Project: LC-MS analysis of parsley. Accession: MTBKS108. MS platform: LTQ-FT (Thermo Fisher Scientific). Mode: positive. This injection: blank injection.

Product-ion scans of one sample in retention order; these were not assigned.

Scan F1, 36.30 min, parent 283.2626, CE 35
strong (>30%): 265.161
medium (5-30%): 95.000 108.961 120.988 123.083 132.936 149.083 163.043 177.130 213.227 241.185 242.007 267.001
weak (<5%): 92.997 97.032 136.978 165.013 168.931 171.122 224.995

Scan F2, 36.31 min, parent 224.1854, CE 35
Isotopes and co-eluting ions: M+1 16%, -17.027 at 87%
strong (>30%): 182.905 207.070
medium (5-30%): 208.067

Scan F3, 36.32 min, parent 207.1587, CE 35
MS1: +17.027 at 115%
strong (>30%): 133.070 145.008 150.946
medium (5-30%): 88.988 189.125

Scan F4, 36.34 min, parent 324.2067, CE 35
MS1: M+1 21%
strong (>30%): 268.159
weak (<5%): 212.100 278.988

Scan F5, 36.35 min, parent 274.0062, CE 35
strong (>30%): 232.875 255.292 256.220
medium (5-30%): 147.144 148.149 149.141 163.159 176.140 177.123 186.144 203.176 211.262 214.946 217.021 225.215 228.265 230.085 237.914 239.014 245.154
weak (<5%): 108.130 124.121 159.071 173.990 185.152 212.017 250.833 256.988

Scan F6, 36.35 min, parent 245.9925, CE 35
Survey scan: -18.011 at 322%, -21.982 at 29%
strong (>30%): 204.935
medium (5-30%): 199.867 200.880 223.045 227.085 228.156 229.051
weak (<5%): 177.858 183.028 187.077

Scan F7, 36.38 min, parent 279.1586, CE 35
strong (>30%): 148.917 204.787
medium (5-30%): 166.862 261.107
weak (<5%): 201.113

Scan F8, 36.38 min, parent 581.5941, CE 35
strong (>30%): 404.161 422.143 490.765 509.255 528.227 535.091 539.522 541.924 549.414 564.097 565.237

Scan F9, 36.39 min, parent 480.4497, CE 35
strong (>30%): 237.154 243.020 346.268 363.773 382.243 399.044 434.104 439.015 459.811 462.137 462.970
medium (5-30%): 155.058 296.820 390.961 392.171 426.179 445.214

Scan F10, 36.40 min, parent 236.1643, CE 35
strong (>30%): 166.034
medium (5-30%): 151.059

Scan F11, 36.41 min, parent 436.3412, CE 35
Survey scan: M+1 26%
strong (>30%): 390.979
medium (5-30%): 149.026

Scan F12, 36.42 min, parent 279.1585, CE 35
strong (>30%): 204.874
medium (5-30%): 148.940 261.121

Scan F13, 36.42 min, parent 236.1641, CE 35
strong (>30%): 166.004
medium (5-30%): 151.062
weak (<5%): 221.191

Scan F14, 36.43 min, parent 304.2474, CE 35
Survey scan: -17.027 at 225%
strong (>30%): 262.859 263.957 295.742
medium (5-30%): 87.954 99.027 111.102 166.141 180.939 199.127 216.137 218.817 225.145 230.981 241.157 258.792 268.192 269.306 272.021 279.974 280.943 287.290
weak (<5%): 190.986 206.025 276.036

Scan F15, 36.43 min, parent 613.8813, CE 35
strong (>30%): 316.927 596.066 598.466
medium (5-30%): 268.992 487.069 515.903 533.467 567.622

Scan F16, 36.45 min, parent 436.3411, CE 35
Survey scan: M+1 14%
strong (>30%): 390.940
weak (<5%): 149.023

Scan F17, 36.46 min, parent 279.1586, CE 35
strong (>30%): 149.007 204.883
medium (5-30%): 261.257
weak (<5%): 237.742

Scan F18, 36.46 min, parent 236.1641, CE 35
strong (>30%): 166.041
medium (5-30%): 151.017

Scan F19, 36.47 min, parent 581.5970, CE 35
strong (>30%): 245.003 387.340 428.260 454.889 465.786 476.485 500.278 563.221
medium (5-30%): 295.215 426.513 529.699 534.728 540.274 552.942

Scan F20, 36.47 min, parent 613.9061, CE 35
strong (>30%): 355.007 523.146 533.196 555.078 567.891 577.514 586.343
medium (5-30%): 570.764 586.996

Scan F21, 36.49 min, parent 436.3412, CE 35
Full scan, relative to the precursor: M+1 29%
strong (>30%): 390.996
medium (5-30%): 148.919 390.392
weak (<5%): 278.839

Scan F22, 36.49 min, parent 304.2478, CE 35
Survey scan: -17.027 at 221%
strong (>30%): 262.863 286.083 286.827
medium (5-30%): 199.032 228.153 240.157 241.161 263.990 268.193 269.098 276.951 280.810
weak (<5%): 245.086 259.198 282.907

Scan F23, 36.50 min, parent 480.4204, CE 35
strong (>30%): 241.084 406.289 435.340 444.238 451.007 462.274 463.039 464.275
medium (5-30%): 223.154 434.730

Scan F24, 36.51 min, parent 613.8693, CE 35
strong (>30%): 533.881 560.024
medium (5-30%): 305.325 551.209 570.945 576.123 583.109

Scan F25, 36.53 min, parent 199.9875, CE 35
strong (>30%): 158.829
medium (5-30%): 182.125 182.998
weak (<5%): 82.956 111.025

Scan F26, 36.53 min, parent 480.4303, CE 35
strong (>30%): 366.148 385.913 394.199 398.967 406.764 416.896 433.769 438.763 448.003 451.659 461.431 463.370 471.093
medium (5-30%): 150.922 311.324 386.859 434.709 454.036

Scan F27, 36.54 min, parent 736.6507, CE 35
strong (>30%): 674.247 674.917 693.676 696.842 700.706 718.899 719.603

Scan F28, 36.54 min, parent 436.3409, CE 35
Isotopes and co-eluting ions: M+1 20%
strong (>30%): 392.054
medium (5-30%): 148.939 390.985 419.246
weak (<5%): 201.165

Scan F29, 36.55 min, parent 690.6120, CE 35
strong (>30%): 608.101 631.622 671.846
medium (5-30%): 324.313 506.119 544.916 591.685 653.153

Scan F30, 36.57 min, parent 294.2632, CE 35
strong (>30%): 249.073
medium (5-30%): 276.103
weak (<5%): 276.980

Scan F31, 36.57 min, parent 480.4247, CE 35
strong (>30%): 438.676 461.724 462.972
medium (5-30%): 415.855 434.093 464.364

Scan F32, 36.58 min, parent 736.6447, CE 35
strong (>30%): 487.089 675.339 697.819

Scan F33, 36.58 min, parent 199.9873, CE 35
strong (>30%): 158.885
weak (<5%): 110.925 181.181 182.192 183.061

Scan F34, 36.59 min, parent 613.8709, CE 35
strong (>30%): 284.077 386.014 532.791 544.949 555.129 572.532 586.484 595.729

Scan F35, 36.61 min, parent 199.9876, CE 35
strong (>30%): 158.889
medium (5-30%): 181.992 183.087
weak (<5%): 110.936

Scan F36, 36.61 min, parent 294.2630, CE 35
strong (>30%): 249.067
weak (<5%): 173.056 276.049 276.888

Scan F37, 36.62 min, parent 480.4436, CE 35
strong (>30%): 421.085 433.911 438.227 461.908
medium (5-30%): 259.198 335.820 381.138 394.060 398.887 411.137 449.986

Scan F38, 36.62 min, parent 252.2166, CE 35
strong (>30%): 207.048
medium (5-30%): 211.046 228.804 234.042 235.948
weak (<5%): 151.040

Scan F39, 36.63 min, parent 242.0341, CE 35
strong (>30%): 200.918 223.069 224.164
medium (5-30%): 108.927 123.083 134.974 185.179 195.165 195.912 199.098 205.259 212.230 225.055
weak (<5%): 96.969 136.050 157.816 159.046 163.053 167.114 182.973 206.192 207.072

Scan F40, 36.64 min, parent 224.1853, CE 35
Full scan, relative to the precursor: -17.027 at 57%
strong (>30%): 182.915 207.059
medium (5-30%): 200.804 206.137 208.072

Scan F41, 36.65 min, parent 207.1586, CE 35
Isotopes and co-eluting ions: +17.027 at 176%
strong (>30%): 133.005 151.053
medium (5-30%): 89.012 145.058 189.177

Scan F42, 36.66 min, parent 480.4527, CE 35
strong (>30%): 389.926 461.973 462.884
medium (5-30%): 209.148 308.346 326.358 435.411 438.754

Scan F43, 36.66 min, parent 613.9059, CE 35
strong (>30%): 356.238 358.206 455.007 475.047 521.950 556.733 570.229 595.758 597.355
medium (5-30%): 498.101 527.420 567.896

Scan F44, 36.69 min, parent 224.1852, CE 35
strong (>30%): 182.865 207.075
medium (5-30%): 207.977
weak (<5%): 165.031 178.003 200.823 206.078

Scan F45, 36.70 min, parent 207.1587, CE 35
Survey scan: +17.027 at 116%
strong (>30%): 132.979 145.064 151.001
medium (5-30%): 88.861 189.010

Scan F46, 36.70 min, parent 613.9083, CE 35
strong (>30%): 361.254 371.038 533.188 567.621 578.027 583.856 595.069 597.436
medium (5-30%): 395.025 551.278

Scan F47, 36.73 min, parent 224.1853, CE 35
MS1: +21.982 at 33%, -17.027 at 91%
strong (>30%): 182.808 207.112
medium (5-30%): 206.019 208.087
weak (<5%): 200.906

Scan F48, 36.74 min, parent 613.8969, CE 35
strong (>30%): 357.305 575.765 597.430
medium (5-30%): 339.215 559.643

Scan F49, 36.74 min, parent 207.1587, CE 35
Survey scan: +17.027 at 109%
strong (>30%): 132.997 144.979 151.021
medium (5-30%): 88.939 189.146

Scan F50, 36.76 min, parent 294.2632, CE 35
strong (>30%): 249.036
medium (5-30%): 276.919
weak (<5%): 276.064

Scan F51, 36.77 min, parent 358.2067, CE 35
strong (>30%): 341.056
